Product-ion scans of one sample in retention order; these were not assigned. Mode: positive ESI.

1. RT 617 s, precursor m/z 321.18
Product m/z	Rel. Int.
150.62	0.17
164.50	0.12
171.62	0.17
178.50	1.00
182.50	0.19
191.62	0.18
194.62	0.13
195.00	0.12
253.75	0.18
275.88	0.19
277.75	0.41
289.25	0.21
291.50	0.12
294.38	0.12
299.25	0.18
300.75	0.16
301.12	0.17
303.12	0.28
307.75	0.16
310.62	0.38
310.75	0.21
318.25	0.15

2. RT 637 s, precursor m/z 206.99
Product m/z	Rel. Int.
105.62	0.02
108.75	0.10
109.88	0.20
124.62	0.04
131.38	0.09
134.75	0.06
135.62	0.09
137.62	0.02
163.50	0.29
175.62	0.09
176.62	0.97
177.75	1.00
186.38	0.54
188.25	0.09
193.38	0.09
194.50	0.05

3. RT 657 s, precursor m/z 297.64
Product m/z	Rel. Int.
120.88	0.13
122.75	0.41
139.62	0.07
140.75	0.43
157.75	0.14
176.62	0.07
195.62	0.08
225.88	0.07
227.25	0.09
228.50	0.13
239.88	0.11
251.75	0.12
263.75	0.11
265.50	0.08
276.62	0.07
277.75	1.00
278.88	0.71
279.88	0.59
280.62	0.41
282.88	0.13
289.75	0.21
295.75	0.22

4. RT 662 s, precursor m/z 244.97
Product m/z	Rel. Int.
101.62	0.18
112.12	0.10
119.75	0.48
121.00	0.21
140.62	0.12
156.50	0.08
180.88	0.30
187.25	0.25
187.38	0.16
199.75	0.29
201.38	0.37
214.38	0.19
216.62	1.00
218.38	0.08
222.75	0.13
224.75	0.43
227.12	0.12
227.75	0.26
236.88	0.15
240.75	0.09
242.12	0.11
242.75	0.17

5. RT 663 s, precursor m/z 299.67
Product m/z	Rel. Int.
122.88	0.07
139.38	0.05
140.62	0.20
141.50	0.05
157.50	0.08
168.38	0.03
169.50	0.03
195.62	0.03
230.38	0.03
243.75	0.03
260.38	0.02
262.75	0.04
263.00	0.05
263.75	0.23
279.88	0.26
280.88	0.52
281.88	1.00
282.88	0.21
285.62	0.02
290.25	0.03
294.75	0.03
297.75	0.07

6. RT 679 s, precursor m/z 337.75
Product m/z	Rel. Int.
164.75	0.07
178.88	0.04
179.50	0.08
180.62	0.59
193.38	0.08
199.50	0.05
203.75	0.06
220.50	0.04
233.62	0.06
239.75	0.05
250.88	0.11
263.75	0.04
294.00	0.05
300.88	0.05
316.50	0.07
318.00	0.49
318.38	0.25
320.00	0.20
321.12	0.07
326.88	0.07
334.88	0.05
336.00	1.00

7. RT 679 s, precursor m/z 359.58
Product m/z	Rel. Int.
172.50	0.20
201.50	0.63
201.62	0.53
206.50	0.18
207.62	1.00
207.75	0.84
217.62	0.19
222.50	0.15
225.62	0.85
260.75	0.13
264.75	0.15
282.75	0.79
312.88	0.17
316.88	0.16
324.75	0.14
332.88	0.13
338.62	0.14
341.00	0.37
341.12	0.35
344.62	0.19
346.62	0.14
358.00	0.27

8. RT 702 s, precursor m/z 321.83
Product m/z	Rel. Int.
135.62	0.10
164.62	0.24
177.00	0.17
177.38	0.14
178.50	1.00
179.50	0.17
180.50	0.15
181.38	0.16
219.38	0.11
251.75	0.09
262.50	0.15
264.62	0.09
270.62	0.09
273.38	0.10
275.88	0.14
277.75	0.16
279.62	0.12
299.00	0.14
301.88	0.10
303.00	0.21
303.88	0.23
320.00	0.59

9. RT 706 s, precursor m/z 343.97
Product m/z	Rel. Int.
190.62	0.06
190.75	0.03
200.12	0.08
200.50	0.07
201.50	1.00
218.50	0.04
240.38	0.03
242.62	0.03
274.62	0.08
285.88	0.06
305.12	0.03
313.12	0.04
315.88	0.05
316.88	0.05
324.12	0.03
325.00	0.12
325.75	0.12
327.00	0.31
328.00	0.06
328.88	0.08
341.88	0.20
342.00	0.14

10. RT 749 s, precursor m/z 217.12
Product m/z	Rel. Int.
100.00	0.04
112.62	0.06
114.88	0.33
118.88	0.18
127.00	0.36
130.75	0.23
150.50	0.13
154.50	0.11
154.62	0.06
156.50	1.00
156.62	0.54
167.25	0.43
170.75	0.48
180.75	0.08
187.88	0.60
197.50	0.75
197.88	0.51
199.25	0.22
206.62	0.28
214.50	0.40

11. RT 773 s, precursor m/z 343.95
Product m/z	Rel. Int.
200.62	0.05
201.50	1.00
212.62	0.03
216.38	0.03
237.62	0.03
242.62	0.03
247.38	0.03
274.50	0.06
281.88	0.03
287.00	0.02
296.88	0.04
298.00	0.02
298.75	0.05
306.12	0.02
323.88	0.07
324.88	0.10
325.88	0.09
327.00	0.11
329.12	0.03
332.62	0.03
340.38	0.03
341.88	0.17

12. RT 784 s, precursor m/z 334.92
Product m/z	Rel. Int.
164.62	0.04
178.62	0.30
178.75	0.27
190.38	0.06
195.50	0.04
226.75	0.23
226.88	0.12
248.38	0.04
266.38	0.06
266.62	0.04
274.75	0.06
276.62	0.06
313.25	0.04
315.00	0.12
315.75	0.08
316.88	1.00
317.00	0.87
320.00	0.09
320.75	0.04
332.88	0.12
333.00	0.11
334.88	0.04

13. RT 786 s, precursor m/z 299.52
Product m/z	Rel. Int.
122.75	0.09
130.88	0.03
139.62	0.04
140.62	0.20
141.75	0.03
154.75	0.02
156.50	0.03
157.50	0.04
169.62	0.03
180.75	0.02
182.50	0.01
193.62	0.01
211.50	0.02
230.38	0.02
256.62	0.02
263.75	0.16
263.88	0.10
265.00	0.04
279.25	0.02
279.75	0.30
280.88	0.32
281.88	1.00

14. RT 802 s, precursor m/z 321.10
Product m/z	Rel. Int.
162.62	0.33
162.75	0.28
164.62	0.14
177.38	0.12
178.50	1.00
179.50	0.22
183.62	0.10
207.50	0.36
222.88	0.12
233.38	0.11
234.75	0.10
262.50	0.23
274.75	0.15
275.88	0.28
276.75	0.16
277.88	0.17
300.88	0.17
302.00	0.16
308.75	0.18
316.50	0.12
318.12	0.12
318.88	0.36

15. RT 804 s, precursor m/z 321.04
Product m/z	Rel. Int.
162.75	0.11
170.75	0.07
177.38	0.07
178.50	1.00
179.62	0.18
206.62	0.19
207.50	0.18
208.62	0.12
216.88	0.11
227.62	0.12
234.38	0.11
265.75	0.07
274.75	0.08
275.62	0.18
275.88	0.16
277.75	0.42
298.62	0.06
301.12	0.08
302.75	0.20
304.50	0.10
309.12	0.15
319.50	0.21

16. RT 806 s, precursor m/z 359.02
Product m/z	Rel. Int.
172.50	0.18
201.50	0.40
202.62	0.35
206.50	0.17
207.62	1.00
220.62	0.28
222.88	0.15
224.38	0.14
225.75	0.64
227.25	0.17
239.50	0.12
247.12	0.12
276.62	0.13
282.75	0.17
291.00	0.11
314.75	0.12
322.88	0.13
338.88	0.33
339.88	0.14
341.00	0.49
343.88	0.21
356.88	0.34

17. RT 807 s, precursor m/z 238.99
Product m/z	Rel. Int.
117.75	0.16
120.38	0.09
131.38	0.22
131.75	0.16
132.75	1.00
166.38	0.13
175.62	0.14
178.00	0.15
178.62	0.11
180.38	0.17
183.25	0.16
190.38	0.20
194.88	0.31
198.50	0.08
204.38	0.09
218.62	0.09
219.75	0.26
220.75	0.23
222.12	0.22
228.38	0.14
236.62	0.17
237.25	0.27

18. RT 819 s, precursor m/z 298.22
Product m/z	Rel. Int.
108.62	0.05
122.75	0.37
125.12	0.07
139.75	0.06
140.75	0.63
157.38	0.09
197.50	0.04
211.50	0.08
228.38	0.05
232.50	0.05
236.62	0.10
237.00	0.08
240.75	0.05
250.62	0.06
255.88	0.04
261.75	0.06
263.75	0.32
278.88	0.28
279.88	1.00
280.88	0.52
281.75	0.78
296.00	0.06

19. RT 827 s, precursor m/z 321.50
Product m/z	Rel. Int.
161.88	0.11
162.62	0.23
164.62	0.20
178.62	0.95
207.50	0.14
215.88	0.09
220.62	0.10
234.50	0.15
240.50	0.09
254.50	0.12
262.75	0.13
275.62	0.46
276.75	0.25
277.75	1.00
291.62	0.13
294.62	0.11
296.00	0.10
300.62	0.12
302.88	0.23
316.62	0.12
320.00	0.69
321.75	0.08

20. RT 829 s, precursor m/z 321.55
Product m/z	Rel. Int.
120.75	0.12
162.75	0.13
178.50	1.00
178.62	0.70
189.25	0.09
197.38	0.11
207.50	0.31
213.88	0.11
219.62	0.12
234.62	0.11
236.38	0.09
252.38	0.09
263.00	0.18
273.75	0.12
275.88	0.30
277.75	0.46
301.75	0.25
302.88	0.24
312.25	0.11
314.25	0.09
316.62	0.09
320.00	0.43

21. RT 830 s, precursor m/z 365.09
Product m/z	Rel. Int.
198.38	0.21
218.38	0.17
244.50	0.14
246.50	0.16
261.75	0.51
266.75	0.15
296.50	0.36
304.88	0.25
305.75	0.14
307.00	0.56
319.00	0.17
319.88	0.16
343.75	0.24
344.50	0.21
345.88	1.00
346.00	0.80
347.00	0.63
347.75	0.20
350.75	0.14
362.88	0.31
363.50	0.28
365.25	0.16

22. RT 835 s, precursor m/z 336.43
Product m/z	Rel. Int.
178.62	0.23
179.62	0.09
180.62	0.21
193.62	0.09
207.50	0.04
218.62	0.05
219.50	0.05
246.50	0.06
250.50	0.05
277.62	0.04
278.88	0.07
288.50	0.04
291.62	0.04
313.25	0.03
314.75	0.04
316.38	0.04
316.88	0.23
317.88	1.00
319.88	0.09
320.75	0.03
323.25	0.04
331.00	0.03

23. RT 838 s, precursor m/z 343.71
Product m/z	Rel. Int.
128.50	0.04
157.62	0.04
192.38	0.03
200.25	0.09
201.62	1.00
239.88	0.20
240.88	0.05
274.62	0.05
296.75	0.04
297.62	0.04
299.75	0.04
316.88	0.04
324.88	0.08
325.88	0.09
327.00	0.07
327.88	0.05
328.75	0.04
329.25	0.04
332.62	0.05
339.62	0.05
341.00	0.05
341.88	0.45

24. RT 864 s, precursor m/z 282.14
Product m/z	Rel. Int.
122.75	0.15
132.62	0.05
142.62	0.06
163.00	0.04
164.62	0.14
169.50	0.10
170.62	0.07
176.50	0.10
183.50	0.06
197.62	0.13
201.62	0.09
206.75	0.06
212.38	0.05
220.62	0.05
223.50	0.08
234.75	0.07
240.50	0.06
247.12	0.12
262.75	0.13
263.75	1.00
268.88	0.06
279.50	0.12

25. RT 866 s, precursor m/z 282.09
Product m/z	Rel. Int.
122.88	0.05
123.75	0.08
132.62	0.09
155.88	0.05
157.38	0.07
169.62	0.08
176.62	0.08
195.62	0.11
197.75	0.05
206.62	0.04
224.75	0.06
225.75	0.05
236.75	0.06
244.62	0.10
254.50	0.07
262.88	0.06
263.88	1.00
264.00	0.83
265.12	0.11
265.62	0.09
278.75	0.05
279.62	0.12

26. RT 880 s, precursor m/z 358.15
Product m/z	Rel. Int.
172.62	0.11
178.62	0.13
201.50	0.63
201.75	0.43
207.62	1.00
225.62	0.77
226.75	0.11
248.75	0.21
274.75	0.10
286.12	0.10
287.25	0.15
288.62	0.14
300.62	0.18
321.88	0.11
337.88	0.16
339.12	0.44
339.88	0.47
340.88	0.31
345.75	0.12
354.50	0.16
356.25	0.38
356.62	0.37

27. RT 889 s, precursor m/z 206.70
Product m/z	Rel. Int.
109.88	0.35
120.62	0.83
122.62	0.50
130.75	0.04
132.75	0.10
135.62	0.44
136.62	0.27
146.62	0.53
148.75	0.29
150.50	0.03
162.62	0.13
164.50	0.21
176.62	1.00
187.75	0.22
189.38	0.16
191.00	0.17
191.62	0.46
203.75	0.42

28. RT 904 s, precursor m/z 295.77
Product m/z	Rel. Int.
120.75	0.12
123.00	0.10
138.75	0.13
153.88	0.10
156.62	0.14
157.50	0.17
183.50	0.10
210.62	0.09
224.62	0.18
225.62	0.16
236.62	0.14
239.75	0.17
259.88	0.12
263.88	0.12
275.62	0.13
276.88	0.41
277.88	1.00
278.88	0.30
279.88	0.10
282.88	0.10
293.88	0.25
296.00	0.16

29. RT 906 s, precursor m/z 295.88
Product m/z	Rel. Int.
120.75	0.15
122.75	0.08
138.50	0.14
139.50	0.13
140.62	0.08
156.50	0.25
157.50	0.19
169.50	0.07
171.62	0.07
224.62	0.07
225.62	0.09
226.50	0.09
239.62	0.12
259.75	0.07
263.75	0.11
276.25	0.11
277.75	1.00
278.88	0.15
279.62	0.14
293.75	0.14
293.88	0.08
295.75	0.07

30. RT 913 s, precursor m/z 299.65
Product m/z	Rel. Int.
122.88	0.13
139.75	0.01
140.75	0.18
157.62	0.05
193.88	0.01
196.00	0.01
211.75	0.01
261.75	0.01
262.75	0.01
263.88	0.11
279.88	0.20
280.88	0.26
281.88	1.00
298.00	0.03

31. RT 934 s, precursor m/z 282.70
Product m/z	Rel. Int.
122.75	0.07
131.50	0.07
132.62	0.12
157.50	0.08
169.50	0.05
176.62	0.10
183.50	0.04
195.62	0.04
197.62	0.05
206.75	0.05
211.62	0.06
222.62	0.05
238.62	0.04
246.75	0.05
254.62	0.04
262.75	0.05
263.75	1.00
263.88	0.87
264.88	0.19
265.88	0.07
266.88	0.04
280.62	0.06

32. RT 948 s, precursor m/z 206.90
Product m/z	Rel. Int.
105.62	0.09
107.75	0.29
108.88	0.36
122.88	0.52
135.38	0.43
136.75	0.40
138.50	0.19
144.50	0.37
150.88	0.20
151.75	0.16
159.50	0.29
161.50	0.11
176.75	0.31
177.62	0.40
185.12	0.14
189.75	0.16
191.25	0.48
191.88	0.58
193.38	0.14
204.38	1.00
204.50	0.53

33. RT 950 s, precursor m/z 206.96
Product m/z	Rel. Int.
108.75	0.18
118.25	0.02
122.88	0.78
135.25	0.21
136.75	0.23
145.75	0.46
146.75	0.11
147.88	0.07
148.00	0.04
150.50	1.00
150.62	0.83
158.50	0.18
160.62	0.02
162.62	0.07
163.75	0.20
171.12	0.03
176.62	0.69
178.50	0.50
190.50	0.59
192.38	0.62
203.25	0.14

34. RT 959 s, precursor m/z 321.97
Product m/z	Rel. Int.
154.50	0.08
163.62	0.08
164.62	0.09
170.62	0.12
171.75	0.11
177.50	0.11
178.62	0.86
188.50	0.13
196.62	0.10
234.50	0.10
236.88	0.08
242.75	0.09
261.75	0.11
264.50	0.08
277.88	1.00
297.38	0.07
301.75	0.07
302.75	0.20
310.75	0.13
318.75	0.08
320.00	0.57
321.75	0.10

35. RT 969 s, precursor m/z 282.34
Product m/z	Rel. Int.
122.75	0.07
157.75	0.07
169.50	0.09
176.62	0.10
183.50	0.07
193.50	0.05
197.50	0.04
206.62	0.11
206.75	0.09
207.12	0.05
211.50	0.14
215.75	0.03
220.62	0.03
221.62	0.06
222.88	0.04
236.12	0.03
246.75	0.05
262.38	0.06
263.75	1.00
264.88	0.13
266.00	0.03
280.75	0.03

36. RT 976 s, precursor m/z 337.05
Product m/z	Rel. Int.
124.62	0.07
163.50	0.07
169.50	0.11
178.50	0.31
180.75	0.62
181.62	0.07
193.38	0.24
223.38	0.07
250.88	0.17
265.75	0.07
268.62	0.08
275.88	0.07
277.00	0.13
289.88	0.08
292.12	0.11
310.50	0.11
316.88	0.30
317.88	1.00
318.00	0.81
319.62	0.22
319.75	0.15
335.12	0.62

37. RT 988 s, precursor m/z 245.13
Product m/z	Rel. Int.
104.38	0.23
113.62	0.42
119.75	0.54
130.88	0.15
156.88	0.30
166.50	0.22
172.62	0.30
186.50	0.40
193.38	0.23
209.75	0.21
216.62	0.94
217.62	0.44
223.62	0.25
224.50	0.45
225.75	1.00
226.62	0.84
227.88	0.66
229.00	0.31
230.50	0.28
239.50	0.49
241.62	0.25
243.00	0.20

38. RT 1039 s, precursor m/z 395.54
Product m/z	Rel. Int.
250.62	0.13
278.62	0.06
286.75	0.07
295.25	0.06
310.50	0.12
334.88	0.06
337.00	0.12
370.38	0.08
370.62	0.07
371.88	1.00
373.12	0.15
374.38	0.14
375.25	0.08
376.00	0.23
377.12	0.46
378.62	0.08
379.12	0.23
380.25	0.08
381.25	0.14
383.88	0.56
393.88	0.19
395.75	0.09

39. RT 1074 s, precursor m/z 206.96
Product m/z	Rel. Int.
104.88	0.10
108.75	0.24
122.62	0.08
123.62	0.17
136.88	0.53
148.50	0.07
151.75	0.06
156.62	0.18
161.62	0.20
162.62	0.31
163.75	0.14
176.50	1.00
177.62	0.62
180.25	0.32
186.62	0.41
188.75	0.56
191.38	0.26
204.75	0.16

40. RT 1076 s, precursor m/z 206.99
Product m/z	Rel. Int.
107.25	0.28
122.00	0.22
123.88	0.22
135.38	0.33
137.62	0.61
144.62	0.25
146.50	0.20
148.62	0.13
150.75	1.00
152.62	0.44
157.50	0.69
160.62	0.19
162.75	0.02
170.62	0.04
174.50	0.33
176.75	0.83
176.88	0.75
185.38	0.41
186.12	0.44
192.38	0.14

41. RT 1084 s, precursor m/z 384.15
Product m/z	Rel. Int.
226.50	0.24
241.62	0.54
246.50	0.38
277.00	0.31
315.50	0.45
325.00	0.37
330.88	0.25
350.25	0.25
355.75	0.46
358.50	0.29
361.50	0.25
362.25	0.25
364.00	0.43
365.12	1.00
365.88	0.47
367.00	0.59
368.12	0.33
373.50	0.56
374.88	0.63
377.62	0.33
378.50	0.49
379.25	0.30

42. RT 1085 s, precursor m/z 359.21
Product m/z	Rel. Int.
171.50	0.10
172.50	0.14
201.38	0.18
201.50	0.13
206.38	0.12
207.62	1.00
207.75	0.87
216.75	0.09
222.50	0.12
225.62	0.58
259.62	0.21
282.88	0.32
300.62	0.10
300.75	0.14
315.62	0.13
339.25	0.15
341.00	0.16
342.00	0.12
342.88	0.14
344.88	0.12
346.50	0.10
357.12	0.09

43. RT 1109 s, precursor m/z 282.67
Product m/z	Rel. Int.
122.75	0.10
124.75	0.03
132.75	0.06
157.50	0.06
169.50	0.04
169.62	0.03
176.62	0.02
194.62	0.03
197.50	0.05
206.75	0.05
211.50	0.05
225.62	0.04
234.62	0.05
246.62	0.03
254.62	0.02
262.12	0.02
262.50	0.03
263.75	1.00
264.88	0.15
265.75	0.04
280.12	0.04
281.00	0.06

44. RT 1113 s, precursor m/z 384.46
Product m/z	Rel. Int.
126.88	0.37
152.62	0.36
234.62	0.82
235.50	0.41
241.62	0.81
248.62	0.34
259.50	0.76
266.88	0.58
283.00	0.51
324.62	0.49
336.25	0.51
339.75	0.91
354.88	0.46
355.88	1.00
358.88	0.60
364.75	0.62
366.38	0.86
368.00	0.42
370.75	0.61
374.88	0.39
377.75	0.36
382.50	0.54

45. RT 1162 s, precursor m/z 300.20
Product m/z	Rel. Int.
156.62	0.01
157.50	0.01
197.62	0.01
206.50	0.01
210.50	0.01
211.62	0.02
249.75	0.01
263.75	0.15
265.75	0.01
280.12	0.01
280.88	0.19
281.88	1.00
283.75	0.04
284.25	0.01
298.12	0.02
298.25	0.01

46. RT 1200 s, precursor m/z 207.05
Product m/z	Rel. Int.
105.62	0.58
106.75	0.12
108.12	0.40
109.00	0.57
110.25	0.09
117.88	0.34
121.62	1.00
136.75	0.04
137.75	0.44
148.50	0.86
162.62	0.33
164.75	0.31
176.75	0.93
178.62	0.18
183.62	0.09
186.75	0.45
187.62	0.14
189.12	0.11
191.62	0.53
203.12	0.28

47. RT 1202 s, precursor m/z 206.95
Product m/z	Rel. Int.
108.62	0.41
120.62	0.37
133.00	0.11
135.62	0.28
138.25	0.24
150.50	0.32
161.62	0.32
162.38	0.48
163.62	0.44
164.62	0.46
176.62	1.00
177.75	0.21
187.62	0.38
189.38	0.57
190.62	0.20
203.50	0.40

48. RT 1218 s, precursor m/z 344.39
Product m/z	Rel. Int.
101.38	0.05
132.75	0.06
157.50	0.07
184.50	0.04
192.25	0.04
201.50	1.00
203.75	0.06
208.38	0.04
213.62	0.06
273.25	0.05
274.62	0.04
284.75	0.04
296.25	0.03
299.88	0.06
300.75	0.06
306.75	0.09
308.38	0.04
311.12	0.05
325.12	0.16
327.00	0.27
333.62	0.05
342.88	0.15

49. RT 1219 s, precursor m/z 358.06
Product m/z	Rel. Int.
139.75	0.14
172.62	0.12
201.50	0.11
206.75	0.11
207.62	0.88
208.62	0.19
218.50	0.21
225.62	1.00
225.75	0.72
226.62	0.16
246.62	0.11
272.62	0.11
281.62	0.16
288.62	0.20
288.75	0.18
289.88	0.12
328.25	0.13
339.12	0.16
340.12	0.14
341.00	0.21
345.12	0.15
356.00	0.21

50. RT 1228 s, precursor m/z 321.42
Product m/z	Rel. Int.
140.75	0.10
150.75	0.10
175.62	0.07
177.38	0.10
178.50	1.00
179.62	0.13
195.38	0.12
201.50	0.10
208.62	0.10
210.50	0.08
238.38	0.09
257.25	0.10
262.38	0.27
277.75	0.21
277.88	0.18
295.00	0.08
298.88	0.09
302.12	0.13
303.00	0.24
305.12	0.19
308.50	0.13
321.38	0.09

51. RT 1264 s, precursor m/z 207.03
Product m/z	Rel. Int.
108.75	1.00
122.62	0.06
123.75	0.26
125.00	0.24
132.50	0.18
135.62	0.14
137.50	0.11
150.62	0.34
152.00	0.38
161.50	0.20
162.62	0.30
165.62	0.10
176.38	0.43
176.62	0.29
178.50	0.08
180.50	0.08
191.00	0.46
204.50	0.30

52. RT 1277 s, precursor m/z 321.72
Product m/z	Rel. Int.
164.62	0.20
178.50	1.00
178.62	0.83
184.38	0.12
201.25	0.11
204.38	0.07
217.12	0.08
259.75	0.08
262.75	0.15
275.62	0.13
276.50	0.12
276.62	0.08
277.75	0.26
278.62	0.38
291.62	0.11
298.38	0.09
303.00	0.32
305.00	0.27
309.00	0.17
314.62	0.10
319.75	0.17
319.88	0.16

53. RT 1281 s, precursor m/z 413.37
Product m/z	Rel. Int.
218.50	0.34
218.62	0.30
256.75	0.22
276.50	0.50
297.75	0.58
298.88	0.29
310.88	0.24
324.75	0.25
328.88	0.22
344.00	1.00
350.12	0.33
352.75	0.22
356.12	0.29
363.88	0.23
366.75	0.32
376.38	0.43
381.00	0.95
383.12	0.39
394.00	0.40
395.25	0.81
397.00	0.58
411.62	0.27

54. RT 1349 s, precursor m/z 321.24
Product m/z	Rel. Int.
164.62	0.05
169.75	0.08
178.62	1.00
179.62	0.15
203.75	0.06
218.75	0.04
232.88	0.07
234.00	0.07
236.38	0.05
253.62	0.05
262.75	0.26
274.12	0.06
275.75	0.07
277.50	0.11
278.62	0.08
279.75	0.10
299.62	0.23
301.75	0.10
303.25	0.15
304.88	0.07
308.75	0.12
310.75	0.05

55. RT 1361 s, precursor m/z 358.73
Product m/z	Rel. Int.
139.75	0.08
172.62	0.22
205.50	0.07
207.75	1.00
220.50	0.12
225.62	0.46
241.00	0.09
244.62	0.08
282.88	0.09
283.62	0.08
288.62	0.07
290.50	0.11
296.88	0.07
310.88	0.09
313.00	0.17
328.88	0.09
339.00	0.23
340.12	0.11
341.12	0.14
354.88	0.09
357.00	0.61
357.12	0.44

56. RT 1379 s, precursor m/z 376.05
Product m/z	Rel. Int.
201.50	0.13
206.75	0.08
216.62	0.07
226.88	0.07
242.88	0.14
290.50	0.07
291.88	0.08
292.88	0.08
302.00	0.17
306.75	0.08
307.50	0.07
308.62	0.06
314.62	0.08
340.75	0.08
343.12	0.06
344.00	1.00
356.88	0.16
357.12	0.10
358.88	0.06
361.88	0.08
371.88	0.07
374.12	0.16

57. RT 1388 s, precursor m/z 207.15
Product m/z	Rel. Int.
100.00	0.08
108.88	0.31
120.75	0.18
122.12	0.15
126.75	0.66
129.50	1.00
132.62	0.52
137.00	0.44
144.75	0.13
146.38	0.48
150.50	0.82
151.62	0.17
163.50	0.55
176.50	0.61
177.75	0.48
178.75	0.69
186.88	0.22
189.75	0.58
191.50	0.31
192.50	0.32
204.75	0.70

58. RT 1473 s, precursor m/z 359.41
Product m/z	Rel. Int.
118.75	0.08
172.50	0.31
201.50	0.26
206.00	0.07
206.62	0.12
207.75	1.00
222.38	0.14
225.62	0.50
236.88	0.08
239.75	0.09
268.00	0.07
282.88	0.35
291.62	0.07
311.62	0.09
314.62	0.14
316.88	0.12
339.00	0.08
340.00	0.12
341.12	0.39
355.50	0.11
356.62	0.08
357.88	0.26

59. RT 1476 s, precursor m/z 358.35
Product m/z	Rel. Int.
172.50	0.17
201.50	0.14
205.88	0.10
207.62	1.00
220.62	0.12
223.75	0.11
225.75	0.50
269.88	0.15
276.88	0.15
282.75	0.17
283.75	0.21
288.62	0.26
298.75	0.14
320.62	0.14
323.00	0.11
329.38	0.10
340.00	0.27
341.12	0.25
343.00	0.13
343.88	0.10
354.62	0.31
358.38	0.10

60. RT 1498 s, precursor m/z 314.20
Product m/z	Rel. Int.
120.75	0.02
142.12	0.02
143.62	0.05
155.50	0.26
157.62	0.03
168.50	0.02
169.75	0.02
171.50	0.12
172.50	0.02
225.75	0.05
226.75	0.02
257.75	0.02
261.75	0.09
262.88	0.02
263.88	0.03
294.25	0.02
294.88	0.08
295.88	1.00
296.00	0.87
297.62	0.04
297.88	0.04
312.25	0.02

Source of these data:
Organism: Streptomyces coelicolor
MS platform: 6310 Ion Trap LC/MS
Study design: Compounds of interest were isolated from Streptomyces coelicolor strain M1152/R10 cultured in SPM medium. Fractions alpha, beta and gamma from extracts were analysed by LC-MS in positive mode. No replicated comparison is designed.
Preparation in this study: Culture extracts from 2 L or 6 day cultures, fractions analysed on 6310 Ion Trap LC/MS, positive mode.
Fraction: gamma
Medium: SPM
Strain: M1152/R10
Method: positive mode, ion trap LC/MS
Project: M1152/R10 alpha, beta, gamma 20170912
Tags: streptomyces coelicolor
